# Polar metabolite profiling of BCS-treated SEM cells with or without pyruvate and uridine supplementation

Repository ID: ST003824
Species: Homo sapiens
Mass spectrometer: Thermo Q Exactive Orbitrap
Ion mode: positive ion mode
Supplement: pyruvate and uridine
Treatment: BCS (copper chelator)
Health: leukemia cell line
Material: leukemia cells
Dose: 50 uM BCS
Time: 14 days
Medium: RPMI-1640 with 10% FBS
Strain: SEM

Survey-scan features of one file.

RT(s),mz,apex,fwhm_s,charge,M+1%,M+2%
556,216.062,1.1e6,10,-,-,-
556,102.127,7.9e5,12,-,-,-
556,848.124,7.8e5,10,1,31,-
556,233.076,7.0e5,25,-,-,-
559,177.039,1.5e7,7,-,-,-
559,551.072,6.2e5,19,1,35,-
561,133.060,1.1e8,9,1,0,1
561,87.055,8.5e6,9,1,4,-
561,134.064,4.9e6,9,1,14,-
561,116.034,4.4e6,7,1,5,-
561,88.039,1.1e6,12,-,-,-
561,74.023,1.1e6,9,-,-,-
561,134.058,8.5e5,9,-,-,-
561,375.038,8.2e5,24,-,-,-
562,493.109,1.6e6,12,1,21,-
562,263.087,8.9e5,9,1,11,-
562,189.196,6.6e5,9,-,-,-
563,383.037,8.8e6,27,1,14,3
563,90.055,4.5e6,9,1,4,-
563,382.041,2.2e6,27,-,-,-
563,191.066,2.2e6,9,1,7,-
563,257.076,6.9e5,12,-,-,-
563,743.085,6.8e5,21,1,29,-
563,473.117,6.7e5,10,-,-,-
565,399.010,1.4e6,21,1,18,-
565,276.997,1.1e6,34,-,-,-
565,224.076,1.0e6,7,-,-,-
565,347.070,7.6e5,12,-,-,-
565,190.071,6.2e5,7,-,-,-
565,166.071,6.0e5,13,-,-,-
568,148.060,2.8e7,4,1,9,-
568,104.070,8.0e6,9,1,4,-
568,106.050,6.3e6,7,1,3,-
568,162.076,2.3e6,12,1,6,-
568,87.044,1.6e6,9,-,-,-
568,86.060,1.4e6,9,1,5,-
568,110.057,1.2e6,10,-,-,-
568,180.086,7.2e5,12,-,-,-
568,76.039,6.4e5,15,-,-,-
569,88.112,1.0e6,16,-,-,-
569,361.181,8.1e5,10,1,14,-
571,84.044,4.8e6,7,-,-,-
571,118.086,2.6e6,15,-,-,-
571,74.096,1.7e6,7,-,-,-
572,156.076,2.7e6,12,-,-,-
574,355.066,1.3e6,15,1,13,-
575,136.063,1.9e6,10,-,-,-
575,171.076,1.5e6,12,1,7,-
577,148.060,1.2e8,10,1,0,1
577,130.050,6.2e7,12,1,0,1
577,84.044,8.3e6,7,1,4,-
577,149.063,7.7e6,10,1,2,2
577,154.074,6.7e6,10,-,-,-
577,102.055,6.3e6,10,1,4,-
577,216.063,2.0e6,10,1,7,-
577,131.034,6.5e5,10,-,-,-
578,131.053,2.7e6,10,1,2,-
578,118.086,2.1e6,9,1,7,-
580,184.062,8.4e5,15,-,-,-
581,156.042,1.4e6,15,1,5,-
581,124.999,9.7e5,6,-,-,-
583,399.142,6.1e6,16,1,17,5
584,339.106,3.2e6,10,1,9,-
584,130.159,6.7e5,134,-,-,-
586,367.137,2.2e7,9,1,10,2
586,206.055,2.4e6,13,1,5,-
586,184.066,1.7e6,15,-,-,-
586,427.104,8.3e5,9,1,19,-
586,185.070,7.8e5,10,-,-,-
587,262.050,8.0e6,19,1,5,3
587,124.999,1.2e6,12,-,-,-
589,184.073,2.6e8,16,1,5,-
589,131.118,2.0e6,13,1,7,-
590,130.050,2.0e7,6,1,5,-
590,147.076,8.7e6,6,-,-,-
590,84.044,3.7e6,6,-,-,-
590,149.063,3.0e6,6,1,13,-
590,102.055,2.8e6,6,-,-,-
590,118.086,2.6e6,488,-,-,-
590,134.044,2.3e6,12,-,-,-
590,154.074,2.0e6,6,-,-,-
590,132.065,1.6e6,6,-,-,-
590,176.103,1.6e6,15,1,7,-
590,139.055,1.5e6,9,-,-,-
590,114.091,1.3e6,36,1,8,-
590,159.076,1.2e6,15,-,-,-
590,258.109,1.2e6,6,-,-,-
590,104.070,1.1e6,4,-,-,-
590,88.075,9.2e5,550,-,-,-
590,106.050,8.5e5,6,-,-,-
590,116.070,7.3e5,6,-,-,-
590,170.057,7.1e5,6,-,-,-
593,688.127,2.5e6,12,1,26,10
596,505.068,3.6e7,13,1,21,8
596,508.071,6.6e6,12,1,18,9
596,527.050,1.3e6,15,1,26,-
598,173.021,1.2e6,10,-,-,-
601,130.050,4.3e6,6,-,-,-
601,477.079,6.4e5,18,1,23,-
604,250.091,6.5e5,12,1,10,-
605,166.071,2.0e7,12,1,5,1
605,489.113,1.1e6,11,1,13,-
605,189.196,1.1e6,65,-,-,-
607,233.026,7.1e5,12,1,7,-
607,232.081,6.2e5,15,1,11,-
608,428.034,4.2e6,14,1,11,3
608,148.060,1.9e6,11,-,-,-
608,210.060,1.5e6,14,1,6,-
608,192.050,1.1e6,15,1,8,-
608,114.091,9.7e5,594,-,-,-
610,74.096,2.0e6,507,-,-,-
611,138.055,1.7e6,11,1,7,-
611,245.112,6.2e5,14,1,12,-
613,608.087,4.7e6,12,1,20,5
613,204.086,4.1e6,11,1,8,-
613,186.076,2.0e6,11,1,8,-
613,630.065,8.5e5,14,1,22,6
613,293.097,7.2e5,12,1,12,-
619,275.087,1.4e6,14,1,11,-
620,249.045,9.0e5,11,-,-,-
623,277.138,7.3e5,9,1,11,-
637,263.123,3.8e6,9,1,11,1
640,203.052,3.7e6,9,1,7,1
640,244.079,1.1e6,9,1,8,-
640,223.074,8.8e5,11,-,-,-
657,231.011,1.8e6,11,1,7,-
659,210.061,9.3e5,9,1,6,-
659,226.055,7.4e5,11,1,8,-
662,212.095,5.6e6,26,1,8,5
663,584.086,1.1e6,12,1,18,5
665,508.001,8.2e6,15,1,12,3
665,405.007,2.1e6,14,1,11,3
665,570.996,1.0e6,17,1,27,16
666,529.970,2.1e6,17,1,25,16
666,422.034,1.1e6,14,1,11,-
668,291.129,2.0e6,11,1,11,1
669,136.062,1.3e6,54,1,6,-
674,177.050,2.1e6,9,1,5,-
674,134.045,1.6e6,11,1,4,-
675,199.032,1.9e6,9,1,5,-
685,305.097,1.9e6,11,1,11,2
685,327.078,1.5e6,11,1,13,-
685,277.102,6.3e5,11,1,9,-
689,130.050,1.7e6,6,-,-,-
689,148.060,1.2e6,12,-,-,-
724,484.974,2.2e6,14,1,10,3
724,502.001,1.6e6,15,1,10,4
724,506.943,8.2e5,17,1,24,18
743,483.990,9.9e5,17,1,10,-
749,133.097,1.8e6,8,1,6,-
750,116.070,1.1e6,15,1,6,-
769,161.128,6.0e5,19,1,7,-
817,130.086,8.2e5,19,1,7,-
817,147.113,7.0e5,17,1,9,-
819,155.127,3.6e6,15,-,-,-
819,137.103,1.8e6,15,-,-,-
822,322.075,4.3e6,12,1,12,2
822,344.057,2.6e6,12,1,11,2
846,175.119,3.4e7,23,1,7,-
848,185.127,1.6e7,22,-,-,-
848,184.124,7.5e5,22,-,-,-
977,135.101,6.6e5,733,-,-,-
1043,165.087,6.9e5,34,-,-,-
1069,130.957,6.7e5,4,-,-,-
1071,146.165,1.0e6,373,-,-,-
1075,128.948,1.9e6,15,-,-,-
1076,128.946,6.9e5,19,-,-,-
1078,342.884,1.1e6,25,-,-,-
1079,128.960,1.0e6,25,-,-,-
1081,318.898,1.4e7,29,-,-,-
1081,486.863,5.4e6,26,1,7,4
1081,252.928,2.9e6,31,-,-,-
1081,742.752,1.8e6,23,-,-,-
1081,760.784,1.7e6,22,1,14,-
1081,561.825,9.9e5,18,-,-,-
1081,685.822,9.4e5,15,-,-,-
1081,833.780,8.4e5,20,1,23,-
1081,610.859,8.1e5,22,-,-,-
1081,813.770,7.7e5,19,-,-,-
1081,959.749,6.6e5,16,-,-,-
1081,709.777,6.5e5,20,-,-,-
1081,643.833,6.1e5,22,-,-,-
1082,128.953,2.8e8,31,1,1,1
1082,234.917,9.6e7,29,1,2,1
1082,274.910,9.1e7,29,1,2,1
1082,340.880,5.2e7,26,1,4,-
1082,380.872,3.6e7,26,1,4,3
1082,446.844,2.8e7,25,1,5,3
1082,486.837,1.7e7,25,1,5,4
1082,552.810,1.6e7,23,1,7,3
1082,208.938,8.2e6,31,1,2,-
1082,658.770,7.6e6,23,1,7,5
1082,314.902,6.7e6,26,-,-,-
1082,530.828,6.6e6,25,1,6,-
1082,592.800,6.4e6,22,1,7,12
1082,508.845,6.2e6,25,1,7,5
1082,636.788,6.0e6,23,1,8,5
1082,614.805,5.7e6,23,1,8,4
1082,592.826,5.2e6,25,-,-,-
1082,464.880,4.7e6,26,-,-,-
